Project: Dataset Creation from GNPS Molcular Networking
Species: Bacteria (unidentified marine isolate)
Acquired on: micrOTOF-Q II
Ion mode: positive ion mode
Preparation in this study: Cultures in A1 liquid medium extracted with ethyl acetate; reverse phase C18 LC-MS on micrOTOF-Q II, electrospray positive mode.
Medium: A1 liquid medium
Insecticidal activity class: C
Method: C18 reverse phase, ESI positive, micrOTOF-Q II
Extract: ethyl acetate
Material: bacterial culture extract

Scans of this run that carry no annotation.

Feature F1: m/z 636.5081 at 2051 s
636.506;100
634.625;13
634.468;39
633.581;15
633.445;10
623.497;14
621.475;7
620.496;9
591.351;8
535.457;7
521.475;8
489.385;7
464.321;7
438.319;7
428.296;8
369.212;12
355.251;8
341.329;7
329.311;9
298.300;9
285.270;28
269.241;6

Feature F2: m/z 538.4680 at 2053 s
538.464;98
536.596;7
521.435;5
373.328;13
316.286;19
315.286;100
282.274;4
257.242;4
131.107;9

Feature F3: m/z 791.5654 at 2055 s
776.454;4
552.309;3
463.242;3
449.759;4
441.290;3
439.324;4
424.295;4
389.179;3
350.244;3
349.223;3
341.347;5
331.159;4
298.142;3
131.170;7
130.159;100
117.091;3

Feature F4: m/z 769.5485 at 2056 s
767.513;94
766.526;50
755.577;38
649.510;54
606.042;29
407.302;30
390.765;26
377.202;41
371.095;89
359.067;36
355.062;41
343.359;37
342.318;30
341.335;100
302.203;27
295.692;27
276.156;44
254.141;51
177.107;27
133.088;37
117.083;35
107.088;31

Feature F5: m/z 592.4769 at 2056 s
590.427;100
574.368;81
493.256;49
482.426;56
447.265;50
438.249;45
383.347;49
367.328;43
353.261;60
329.304;60
325.202;67
323.217;44
291.274;48
284.190;56
271.183;43
183.027;59
119.086;48
110.105;71
109.104;56
101.063;48
97.091;44
87.041;52

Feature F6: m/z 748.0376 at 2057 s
748.035;51
745.538;100
741.459;21
739.543;31
739.020;72
731.542;23
729.565;52
617.433;28
615.360;23
603.393;20
421.221;41
385.362;64
355.792;26
353.211;42
342.339;26
341.337;49
333.776;30
309.195;44
283.287;22
276.150;22
133.098;57
117.085;22

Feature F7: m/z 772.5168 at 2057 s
765.805;26
764.009;27
756.584;36
670.437;25
645.505;26
590.374;24
551.316;26
494.510;26
486.334;23
465.273;39
457.508;25
421.378;24
421.228;69
371.102;65
359.264;29
355.065;100
333.172;31
331.159;26
311.062;24
281.058;32
133.084;45
99.054;25

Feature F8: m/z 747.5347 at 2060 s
747.543;100
745.558;86
744.568;22
739.524;20
739.006;26
731.530;13
729.547;14
727.529;10
618.430;12
603.407;23
377.823;13
377.214;15
356.283;23
342.336;11
341.338;11
336.244;14
305.158;11
286.684;10
276.150;18
262.202;10
177.107;15
133.085;13

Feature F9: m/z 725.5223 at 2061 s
723.528;64
722.536;66
719.992;40
717.513;49
717.015;69
711.568;57
686.429;26
685.424;100
664.468;33
591.368;35
513.397;29
485.304;26
407.351;33
385.367;26
378.304;32
358.256;33
355.796;36
342.338;26
341.338;53
336.244;47
301.267;56
295.683;46

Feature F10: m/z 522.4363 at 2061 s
520.354;100
520.177;9
507.424;8
502.358;13
454.257;7
395.246;7
374.334;6
368.187;6
354.316;6
335.292;6
309.277;6
299.345;8
298.355;13
288.078;7
283.126;6
271.163;9
270.075;7
143.062;9
131.058;6
130.063;9
117.068;7
97.100;8

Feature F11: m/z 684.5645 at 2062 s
684.558;100
682.521;3
668.536;3
667.885;2
667.530;6
665.457;4
608.396;2
597.324;2
440.189;2
415.255;2
403.334;3
380.828;2
363.314;3
345.297;4
344.317;4
343.321;4
326.716;2
324.200;2
301.263;7
286.134;2
257.246;3
130.154;4

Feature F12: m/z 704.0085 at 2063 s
701.531;100
695.984;58
694.989;76
686.532;79
685.531;68
663.461;62
573.401;85
559.376;61
540.460;52
503.363;52
495.245;60
439.261;41
415.234;51
397.241;43
385.367;64
371.226;53
355.789;68
353.222;46
341.340;69
333.778;41
276.147;67
265.157;53

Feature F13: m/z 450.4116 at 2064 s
448.392;54
447.382;7
434.404;28
433.394;100
422.337;6
408.330;7
380.315;6
375.328;7
371.173;10
357.340;8
299.290;57
270.254;8
267.191;8
262.173;6
241.258;8
182.090;8
128.153;10
127.141;16
117.088;20
113.136;10
103.078;7
95.084;10

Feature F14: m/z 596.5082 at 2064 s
594.576;49
593.595;23
580.487;40
579.476;63
522.437;17
484.312;15
456.371;15
415.240;23
411.291;33
405.363;24
375.190;16
356.878;20
330.307;33
329.295;100
328.216;17
327.209;22
311.116;15
299.293;22
289.239;16
285.255;14
176.186;15
117.085;15

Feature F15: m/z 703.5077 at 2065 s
703.514;100
701.529;79
700.547;20
695.482;29
694.984;29
686.525;21
685.531;21
684.527;21
574.401;19
573.374;21
571.342;19
540.461;22
421.233;20
398.240;20
385.363;46
377.232;25
358.771;25
353.208;28
341.336;65
336.256;31
295.687;20
133.084;25

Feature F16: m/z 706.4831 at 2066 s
706.483;100
704.514;29
704.007;27
703.534;13
701.399;15
698.012;10
697.471;11
695.486;19
568.858;11
525.284;15
421.268;10
397.239;10
386.377;16
385.357;23
356.307;12
353.215;15
341.336;46
310.184;15
309.199;15
297.304;14
254.142;24
133.082;39

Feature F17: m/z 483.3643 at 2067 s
483.364;100
481.376;4
472.349;3
466.394;2
465.473;2
454.403;2
452.410;2
440.697;2
440.445;2
438.394;1
437.348;2
403.697;2
398.378;2
384.368;1
329.183;2
328.288;2
315.335;1
283.168;3
279.087;2
272.253;2
268.206;1
105.061;3

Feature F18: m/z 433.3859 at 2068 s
431.807;27
431.365;100
419.365;55
416.289;51
414.345;39
401.286;39
393.302;97
386.249;29
376.274;47
361.259;69
348.259;49
320.233;51
306.212;48
305.228;21
278.178;40
270.221;33
263.174;35
261.105;35
237.043;37
133.081;35
123.076;71
105.066;44

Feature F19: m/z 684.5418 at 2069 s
682.537;33
673.472;31
667.526;100
657.363;58
529.353;31
513.378;31
421.244;46
404.339;32
403.337;77
397.245;36
385.367;61
377.207;41
363.308;35
358.264;35
341.340;63
333.185;27
327.194;27
301.273;61
295.681;36
267.138;27
133.084;62
97.096;32

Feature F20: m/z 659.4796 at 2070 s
659.486;93
657.578;43
657.417;70
656.513;74
651.448;37
650.953;61
642.490;43
499.377;39
491.410;37
469.380;42
459.270;72
421.245;36
415.276;37
403.225;55
385.365;56
377.195;52
341.338;100
333.778;38
333.178;58
309.180;58
289.161;41
276.149;35

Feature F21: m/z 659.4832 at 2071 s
659.476;100
657.484;52
653.424;35
650.947;24
650.549;25
562.359;30
525.354;26
524.822;41
515.355;37
463.247;30
429.372;32
385.364;58
371.220;30
358.269;32
342.194;24
341.336;74
331.175;24
320.180;53
309.186;47
298.741;37
298.165;24
133.087;58

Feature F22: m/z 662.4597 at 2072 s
660.483;31
659.957;31
659.452;30
657.370;33
653.974;30
653.453;32
631.403;27
527.805;37
471.334;27
399.252;27
385.356;31
377.208;100
358.262;32
355.782;28
341.341;35
333.181;68
327.205;27
314.743;58
297.315;27
276.150;76
133.083;34
97.095;58

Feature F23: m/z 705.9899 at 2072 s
703.494;100
587.488;37
568.799;30
523.281;42
515.367;30
496.267;43
441.258;31
386.366;39
385.363;47
377.213;32
358.270;30
355.808;29
339.712;43
319.011;39
314.267;51
304.227;34
298.201;43
147.109;29
121.063;33
117.088;46
109.025;37
101.062;50

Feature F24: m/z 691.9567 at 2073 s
689.518;100
492.246;4
349.256;4

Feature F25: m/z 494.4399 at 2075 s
494.433;50
492.443;10
477.422;7
420.346;4
388.355;5
387.341;20
347.320;6
330.302;19
329.301;100
285.271;20
133.084;8
131.105;6
130.047;4
125.129;7
117.112;5
111.118;4
109.098;5
97.100;7

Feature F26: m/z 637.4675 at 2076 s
637.476;64
635.474;43
634.466;35
629.456;45
623.519;44
613.323;33
494.287;35
397.231;49
386.369;50
385.360;100
377.215;59
375.196;30
358.274;37
353.225;33
342.342;54
341.334;80
314.741;33
309.189;75
298.675;36
283.169;49
265.155;49
117.093;31

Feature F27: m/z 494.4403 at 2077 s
494.443;48
492.454;6
477.413;6
388.345;5
387.343;26
330.304;17
329.300;100
286.285;5
285.275;25
125.129;5
117.088;7
111.113;8

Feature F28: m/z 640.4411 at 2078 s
638.483;69
636.392;54
631.426;100
623.506;81
613.357;65
595.310;44
502.807;43
499.352;85
471.314;46
441.313;51
421.239;96
415.254;47
397.236;50
385.364;71
358.270;49
341.339;77
333.182;63
309.190;54
301.281;71
276.177;47
133.084;66
118.092;59

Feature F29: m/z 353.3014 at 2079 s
353.302;100
351.672;1
351.219;2
350.979;4
328.129;1
326.284;6
290.199;4
270.009;4
144.074;4
130.047;3
116.049;4
99.023;3

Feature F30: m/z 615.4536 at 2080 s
615.449;100
613.475;30
612.501;16
569.303;13
557.409;13
483.280;12
455.324;20
415.253;42
397.255;21
386.359;19
385.368;52
377.217;15
353.213;23
347.156;14
341.337;46
336.266;13
333.195;24
314.233;33
309.191;28
283.168;21
133.082;20
97.099;18
